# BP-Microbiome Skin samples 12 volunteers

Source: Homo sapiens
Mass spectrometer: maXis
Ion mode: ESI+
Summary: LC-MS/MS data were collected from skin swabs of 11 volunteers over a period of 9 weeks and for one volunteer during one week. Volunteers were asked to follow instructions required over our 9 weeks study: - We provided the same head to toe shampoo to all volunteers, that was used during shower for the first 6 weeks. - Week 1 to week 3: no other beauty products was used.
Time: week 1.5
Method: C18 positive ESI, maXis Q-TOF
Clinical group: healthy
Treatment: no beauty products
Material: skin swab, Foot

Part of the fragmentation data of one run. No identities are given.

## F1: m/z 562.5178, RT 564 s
562.517 (10000)
547.597 (2932)
530.835 (3350)
390.820 (2983)
357.858 (3142)
350.811 (2878)
280.254 (2776)
208.913 (3665)
185.880 (3560)
184.889 (2932)
175.144 (3247)
141.165 (3770)
93.068 (4084)
90.974 (3142)

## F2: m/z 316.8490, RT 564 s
315.179 (3865)
267.266 (2437)
188.909 (4202)
177.015 (3865)
175.914 (4453)
149.053 (5376)
148.931 (4285)
133.070 (504)
132.989 (4119)
125.082 (4033)
80.952 (10000)

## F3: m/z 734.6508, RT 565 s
734.650 (4531)
733.117 (2266)
732.579 (2578)
635.781 (2539)
505.590 (2422)
495.843 (2422)
479.818 (2617)
394.282 (2305)
284.269 (3711)
283.263 (10000)
196.872 (2500)
137.115 (2539)
131.109 (2656)
127.152 (2578)

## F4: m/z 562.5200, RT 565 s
562.517 (10000)
483.373 (5159)
447.890 (5000)
404.756 (5159)
325.285 (4526)
324.339 (4922)
298.285 (7699)
280.266 (6352)
277.214 (4526)
248.864 (7936)
226.953 (5717)
184.888 (7225)
184.061 (4763)
158.961 (4604)

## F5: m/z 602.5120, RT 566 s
602.508 (10000)
599.749 (3130)
567.380 (3743)
520.629 (3682)
493.407 (3130)
445.277 (3252)
411.354 (5830)
385.856 (3557)
352.914 (4233)
298.857 (3191)
226.114 (3926)
220.845 (3435)
200.934 (3865)
107.082 (4050)

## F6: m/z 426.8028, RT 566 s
425.295 (9277)
361.242 (6289)
330.895 (6187)
260.109 (5054)
258.889 (5361)
252.873 (4536)
226.949 (4949)
201.162 (5464)
191.918 (4949)
184.887 (10000)
173.132 (4434)
170.973 (5361)
102.063 (4741)
90.975 (5874)

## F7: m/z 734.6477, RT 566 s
734.651 (10000)
456.319 (4417)
446.789 (4026)
385.856 (4026)
365.038 (4026)
350.770 (4221)
339.012 (3960)
336.816 (4351)
295.157 (3960)
284.819 (4546)
284.273 (5908)
283.263 (9287)
184.890 (4351)
157.122 (4609)

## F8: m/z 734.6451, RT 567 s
734.646 (7759)
732.561 (3074)
716.535 (2864)
663.449 (2969)
546.645 (3645)
329.241 (3438)
328.974 (3386)
312.301 (3906)
283.263 (10000)
282.839 (2969)
269.251 (3594)
255.284 (3855)
223.236 (3699)
137.129 (3750)

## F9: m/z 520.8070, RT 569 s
406.766 (6486)
385.884 (7432)
334.954 (6216)
306.845 (6892)
304.839 (8517)
286.822 (8649)
275.080 (7838)
265.938 (6081)
216.926 (7977)
209.909 (6216)
168.036 (10000)
134.823 (8108)
96.922 (6622)
86.004 (6622)

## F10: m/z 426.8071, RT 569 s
425.287 (5742)
390.215 (3311)
311.870 (3513)
311.133 (3513)
310.834 (3311)
252.873 (2771)
243.856 (3040)
210.967 (2634)
208.922 (3311)
190.972 (3379)
170.963 (3040)
159.878 (3311)
158.964 (3445)
90.976 (10000)

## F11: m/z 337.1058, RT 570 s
337.104 (10000)
321.353 (4031)
321.325 (4341)
300.806 (2015)
298.297 (3101)
281.220 (2325)
280.158 (4651)
258.880 (3411)
218.909 (1628)
217.095 (2869)
190.903 (4187)
171.088 (4263)
168.859 (1628)
90.053 (2947)

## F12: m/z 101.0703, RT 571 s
101.071 (10000)

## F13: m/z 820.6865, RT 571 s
820.689 (10000)
818.567 (6411)
637.969 (5498)
613.100 (5649)
578.510 (4656)
311.301 (5728)
309.200 (4504)
281.245 (6641)
247.233 (4656)
175.140 (4656)
152.014 (4810)
137.104 (4961)
133.086 (4504)
101.100 (5269)

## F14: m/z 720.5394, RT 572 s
687.495 (7593)
628.972 (7720)
588.909 (7593)
516.063 (8989)
514.818 (8228)
505.339 (7974)
466.220 (7720)
444.842 (8228)
409.759 (8481)
374.284 (10000)
284.262 (7974)
216.925 (7471)
108.082 (7593)
83.083 (7847)

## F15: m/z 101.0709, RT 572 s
101.070 (10000)
91.504 (1578)

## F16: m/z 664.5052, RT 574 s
662.436 (6450)
656.805 (7310)
651.542 (7959)
383.253 (6772)
371.236 (6450)
362.972 (7529)
330.794 (6772)
294.941 (6772)
284.817 (7095)
283.261 (9893)
269.248 (10000)
233.200 (7202)
233.173 (6880)
215.164 (7744)

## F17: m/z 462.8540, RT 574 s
460.162 (3384)
336.845 (3608)
332.050 (4060)
325.142 (4136)
325.102 (4136)
324.866 (3835)
284.816 (3984)
270.987 (3608)
226.954 (10000)
218.918 (3835)
158.965 (8872)
145.938 (3533)
132.983 (4812)
85.099 (3984)

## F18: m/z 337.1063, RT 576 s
337.102 (10000)
320.666 (282)
228.152 (1597)
227.963 (1361)
203.053 (1549)
200.951 (1643)
184.890 (1033)
181.060 (1783)
132.985 (1783)

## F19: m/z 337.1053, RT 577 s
337.105 (10000)
335.183 (2710)
319.296 (3547)
302.802 (2194)
288.900 (3936)
274.829 (3806)
270.988 (4258)
268.099 (2581)
263.868 (3225)
260.854 (2451)
208.988 (3872)
168.046 (3613)
135.007 (3484)
107.967 (3354)

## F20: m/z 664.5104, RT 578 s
664.514 (10000)
656.509 (5688)
594.513 (7759)
430.909 (6123)
328.275 (6553)
301.209 (6206)
283.931 (7070)
283.263 (6636)
175.138 (7070)
173.155 (8276)
168.036 (6294)
158.963 (9653)
136.075 (5947)
115.064 (6553)

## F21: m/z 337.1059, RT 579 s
337.102 (10000)
305.326 (1646)
291.891 (2532)
285.114 (380)
268.848 (2405)
252.061 (3481)
208.908 (2341)
151.098 (1836)
101.058 (2849)
90.978 (4619)
89.058 (2532)

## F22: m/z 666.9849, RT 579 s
561.364 (5103)
519.302 (4558)
393.927 (4695)
348.804 (4558)
310.230 (5239)
303.179 (4966)
301.706 (4353)
245.234 (5103)
226.954 (4490)
177.118 (5645)
175.142 (4558)
173.155 (10000)
139.120 (5376)
117.120 (4695)

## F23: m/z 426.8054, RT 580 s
425.289 (5645)
405.793 (4014)
324.805 (3264)
320.954 (3333)
302.816 (3945)
258.890 (3198)
249.125 (3401)
220.863 (3264)
217.162 (3743)
184.889 (10000)
165.095 (5713)
127.078 (4014)
109.064 (3877)
90.979 (7754)

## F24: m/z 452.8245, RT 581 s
408.343 (10000)
407.777 (5664)
407.356 (4690)
405.374 (5044)
287.755 (3894)
284.839 (5132)
270.863 (4602)
226.950 (5840)
216.925 (4160)
158.963 (5400)
146.128 (6108)
140.067 (3982)
90.976 (3894)
80.948 (8052)

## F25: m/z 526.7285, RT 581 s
524.413 (6416)
438.807 (3508)
412.780 (3582)
390.784 (3955)
315.871 (3879)
307.159 (3730)
284.296 (3657)
254.881 (3879)
239.982 (3657)
208.912 (7461)
190.900 (10000)
184.891 (3955)
158.958 (4253)
90.978 (3955)

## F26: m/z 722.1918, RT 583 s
720.499 (5840)
717.920 (5547)
717.517 (9272)
612.435 (5840)
517.003 (5181)
505.325 (8320)
441.853 (6133)
389.251 (5547)
342.907 (5547)
290.724 (5254)
233.188 (10000)
158.964 (5181)
137.104 (5034)
117.093 (7373)

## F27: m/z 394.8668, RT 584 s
393.334 (3108)
393.307 (2598)
377.279 (2656)
346.785 (2598)
322.252 (3333)
321.656 (3616)
284.299 (6045)
228.197 (2373)
226.952 (4858)
218.844 (2937)
190.898 (2825)
168.033 (3052)
158.962 (10000)
90.975 (6216)

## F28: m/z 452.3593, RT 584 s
450.374 (4128)
431.773 (5869)
405.352 (5044)
348.922 (4128)
315.200 (4404)
313.114 (4404)
293.210 (4495)
284.819 (3945)
216.920 (10000)
211.242 (6880)
188.033 (4495)
184.890 (4036)
140.074 (4404)
113.133 (6240)

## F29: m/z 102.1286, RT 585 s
102.128 (10000)
102.092 (4519)
101.072 (2710)

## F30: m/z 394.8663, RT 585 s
364.807 (1271)
353.315 (1472)
329.249 (1104)
271.259 (1605)
267.081 (1639)
242.843 (2040)
226.952 (10000)
184.887 (1672)
172.119 (1438)
170.973 (1605)
158.966 (4683)
151.011 (1907)
147.118 (1672)
90.976 (5386)

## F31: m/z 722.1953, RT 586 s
719.561 (6323)
586.721 (5898)
563.381 (6494)
556.778 (5981)
505.332 (9741)
451.348 (5386)
389.242 (5215)
342.922 (7178)
297.275 (10000)
285.195 (7007)
279.197 (5557)
216.921 (6152)
175.135 (5469)
117.092 (5557)

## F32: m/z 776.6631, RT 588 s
776.665 (8164)
774.878 (5513)
472.901 (4780)
413.809 (4412)
347.257 (5293)
327.206 (5146)
308.742 (5000)
301.233 (4780)
295.270 (4265)
281.251 (10000)
224.167 (4338)
205.112 (4707)
141.163 (4338)
117.093 (5366)

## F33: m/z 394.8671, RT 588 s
393.039 (2615)
376.310 (3025)
348.855 (2153)
323.255 (2974)
322.251 (2256)
253.179 (3076)
226.953 (10000)
213.048 (2461)
200.956 (2205)
182.892 (2512)
168.041 (2512)
158.964 (3333)
104.004 (2358)
90.982 (3640)

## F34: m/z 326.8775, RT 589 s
311.266 (1844)
311.228 (1968)
291.188 (1721)
281.907 (2050)
260.883 (1639)
251.906 (2705)
238.893 (1681)
233.899 (1476)
164.924 (1516)
160.971 (2050)
158.997 (1803)
158.963 (10000)
108.987 (1885)
90.977 (4468)

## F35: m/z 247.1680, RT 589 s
230.162 (1420)
193.987 (1032)
190.111 (3162)
190.017 (2581)
178.996 (1290)
148.083 (2644)
124.087 (10000)
107.967 (6450)
90.976 (2194)
80.946 (2644)

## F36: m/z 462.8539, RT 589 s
357.136 (2920)
282.816 (2773)
249.031 (3069)
226.952 (10000)
223.120 (3020)
218.912 (2476)
191.063 (2773)
159.971 (3069)
158.963 (7275)
141.158 (2673)
99.112 (4407)
96.049 (2722)
90.975 (5596)
80.948 (3564)

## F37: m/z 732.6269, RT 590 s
730.522 (5459)
589.555 (3557)
500.791 (3987)
498.822 (3743)
365.263 (4602)
343.783 (4785)
325.278 (3926)
309.281 (10000)
303.162 (3621)
253.230 (3682)
226.951 (3557)
200.950 (6748)
185.897 (4724)
101.098 (4050)

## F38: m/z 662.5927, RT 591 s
662.594 (4736)
583.892 (3210)
354.893 (3210)
298.280 (4211)
283.261 (10000)
269.245 (8105)
257.245 (3630)
256.229 (3052)
255.230 (6157)
226.948 (4211)
184.889 (3052)
165.090 (3369)
161.135 (3105)
117.090 (3052)

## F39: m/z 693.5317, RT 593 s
691.471 (10000)
443.844 (5039)
415.817 (5610)
408.167 (6016)
382.770 (4878)
283.264 (7480)
252.876 (7153)
249.202 (5771)
226.953 (6421)
158.968 (6909)
140.067 (4878)
101.094 (5527)
99.097 (6504)
90.972 (5205)

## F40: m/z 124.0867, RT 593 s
124.088 (10000)
83.060 (569)

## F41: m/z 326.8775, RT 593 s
322.905 (2739)
310.166 (2307)
300.850 (1298)
262.897 (2981)
261.901 (2212)
233.893 (2500)
229.888 (2644)
218.918 (1346)
208.913 (1923)
190.909 (3174)
176.979 (1587)
162.908 (1202)
158.966 (10000)
90.979 (6060)

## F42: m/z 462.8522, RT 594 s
405.228 (3115)
398.160 (2964)
375.793 (2815)
352.795 (4824)
326.896 (2764)
316.808 (2864)
283.857 (2664)
267.130 (3167)
265.167 (3015)
259.017 (2612)
226.950 (10000)
193.818 (2612)
158.966 (4924)
90.977 (6582)

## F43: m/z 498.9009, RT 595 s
432.847 (1305)
383.318 (1534)
362.924 (1586)
318.863 (1688)
306.904 (1714)
227.950 (1458)
226.954 (10000)
212.906 (1279)
184.890 (1740)
182.889 (1483)
165.919 (1329)
159.978 (1611)
158.966 (3171)
90.974 (1611)

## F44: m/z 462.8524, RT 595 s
448.025 (3582)
418.810 (3582)
324.110 (3582)
252.885 (4775)
228.924 (4104)
226.950 (7163)
200.945 (6416)
185.106 (3508)
183.215 (3359)
158.994 (4402)
158.963 (10000)
114.140 (5371)
107.973 (4553)
90.975 (3806)

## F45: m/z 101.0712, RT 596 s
101.071 (10000)
97.533 (1432)

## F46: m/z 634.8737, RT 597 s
632.826 (3257)
569.858 (4187)
513.811 (3081)
505.320 (3022)
446.805 (3779)
430.955 (2849)
430.913 (10000)
363.925 (2966)
362.928 (4709)
294.962 (3313)
294.870 (3022)
226.951 (9014)
158.959 (3081)
90.980 (4243)

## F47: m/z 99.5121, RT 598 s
97.027 (6353)
97.009 (8979)
89.001 (4197)
88.049 (2847)
88.024 (10000)
88.004 (6899)
84.991 (2445)
79.114 (2920)
79.018 (4197)
74.938 (2408)

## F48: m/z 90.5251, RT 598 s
88.925 (806)
88.122 (806)
88.079 (461)
88.022 (10000)
79.017 (3318)

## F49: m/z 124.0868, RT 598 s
124.084 (10000)
114.022 (2957)
107.952 (2174)
106.019 (2130)
105.002 (2522)
101.027 (2869)
100.032 (9521)
93.952 (2957)
91.029 (5825)
90.020 (3652)
88.988 (2261)
88.953 (1782)
87.947 (2957)
79.017 (2566)

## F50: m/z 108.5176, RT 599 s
106.012 (3655)
105.010 (3979)
100.029 (3440)
98.012 (10000)
97.909 (3494)
97.010 (4087)
96.008 (4463)
91.023 (4355)
90.945 (2795)
89.963 (2688)
89.009 (3171)
88.003 (3010)
87.002 (7148)
86.011 (4839)

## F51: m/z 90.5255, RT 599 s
88.105 (229)
88.022 (10000)
79.109 (889)
79.018 (2529)
78.870 (457)
77.995 (661)
